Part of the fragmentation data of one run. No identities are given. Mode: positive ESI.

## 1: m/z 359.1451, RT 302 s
Strong, above 15% of base peak at m/z 163.0743	147.0405	105.0327	341.1880.
Weak, below 15% at m/z 345.1771	312.2058	107.0746	125.0973	303.1145	245.0802	149.0574	149.0413	148.0532	223.1349	163.0373	323.2183	93.0681	168.1129	157.0946	191.1152	271.1715	340.2212.

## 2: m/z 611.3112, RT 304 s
Strong, above 15% of base peak at m/z 365.1315	423.2104	366.1463	261.0987	275.0028	365.1003	262.1176	437.2188	235.1472	380.1190	437.1581	452.2481	267.0495	311.2131	211.0930	270.1082	267.1457	369.2265	246.1355	313.1794	237.1540	269.1493.

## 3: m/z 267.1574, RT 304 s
Strong, above 15% of base peak at m/z 267.1548.
Weak, below 15% at m/z 249.2271	124.0798	169.1269	182.0421	123.1220	249.1182	240.1835	249.1375	190.0942.

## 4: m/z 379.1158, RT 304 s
Strong, above 15% of base peak at m/z 379.1107	377.2323	262.1026	345.2115	175.0859	159.0847	95.0879	233.1082	363.1887	165.1221	319.1999	321.1647	195.0632	214.1423	334.1951	143.0911	177.1136	240.1670	149.0612	362.1657	181.0539	265.1445.

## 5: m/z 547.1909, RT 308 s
Strong, above 15% of base peak at m/z 337.1036	233.0765	338.1031.
Weak, below 15% at m/z 545.3536	335.2176	545.3035	509.3606	527.3127	261.1004	159.1192	337.0097	150.0666	429.1985	233.1457	386.2357	223.0704	333.2159	259.0913	316.1258	231.1482	190.0220	233.1103.

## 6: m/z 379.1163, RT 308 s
Strong, above 15% of base peak at m/z 377.2012	377.2296	247.2329	233.0678	349.2023	356.1932	221.1187	223.1296	170.0995	243.1158	305.1209	321.2582	373.2496	247.1232	305.1775	356.2282	321.1841	352.2787	377.1650	361.2223.

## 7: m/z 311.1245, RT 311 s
Strong, above 15% of base peak at m/z 311.1244	295.2116	309.2178	255.1317	169.0433	291.1847	155.0978	277.1772	123.1196	294.3093	149.0502	143.1106	233.0831	295.1779	193.1292	230.1451	294.2224.
Weak, below 15% at m/z 307.0731	187.0969	203.1138	269.1455	277.1288.

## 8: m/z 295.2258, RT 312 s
Strong, above 15% of base peak at m/z 295.2217	277.2153	278.2196	125.0993	293.2166	279.2242	181.1267	289.0587	151.1083	293.1377	189.0903	145.0902	259.1976	279.1885	151.1536	165.0921	177.1060	123.1203	178.1746	163.1098	177.0770	143.1127.

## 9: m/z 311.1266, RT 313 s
Strong, above 15% of base peak at m/z 311.1274	295.2222	277.2196	295.1748	277.1961	292.1932	259.1867	221.1872	189.1083	291.1819	97.0949.
Weak, below 15% at m/z 199.0392	91.0520	163.1155	255.1763	81.0721	167.1305	201.1572	142.9291	275.1543	257.1629	309.2076.

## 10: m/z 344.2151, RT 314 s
Strong, above 15% of base peak at m/z 163.0731	325.1945	105.0343.
Weak, below 15% at m/z 164.0826	189.1154	95.0851	306.0686	325.1581	344.2139	229.1447	149.0400	154.9187	191.0982	279.1613	97.1025	213.1439	290.1550	307.1987	326.2334	342.0175	137.0975	191.1224.

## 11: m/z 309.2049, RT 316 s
Strong, above 15% of base peak at m/z 291.1922	309.2004	273.1816	151.1140	122.0733	199.1308	263.1919	223.1692	273.1109	213.1671	207.1419	263.2422	165.1265	274.1689	231.1671	99.0737	176.1259	293.2102	209.0702.
Weak, below 15% at m/z 251.1588	307.1005	173.1197.

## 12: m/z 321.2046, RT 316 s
Strong, above 15% of base peak at m/z 321.2056.
Weak, below 15% at m/z 220.0142	127.1127	149.0608	109.0796	187.1143	303.2336	207.1035	250.0921	287.1882	279.1450	253.8377	319.0695	319.2374	193.1052	249.1646	302.2097	259.1469	261.0241	91.0515	305.2306	319.1766.

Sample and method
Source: Homo sapiens
MS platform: maXis
Run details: method: reverse phase C18, positive ESI, maXis II; extract: 80% methanol; clinical group: deceased; material: skin swab; treatment: decomposition of donor body outdoors
Dataset: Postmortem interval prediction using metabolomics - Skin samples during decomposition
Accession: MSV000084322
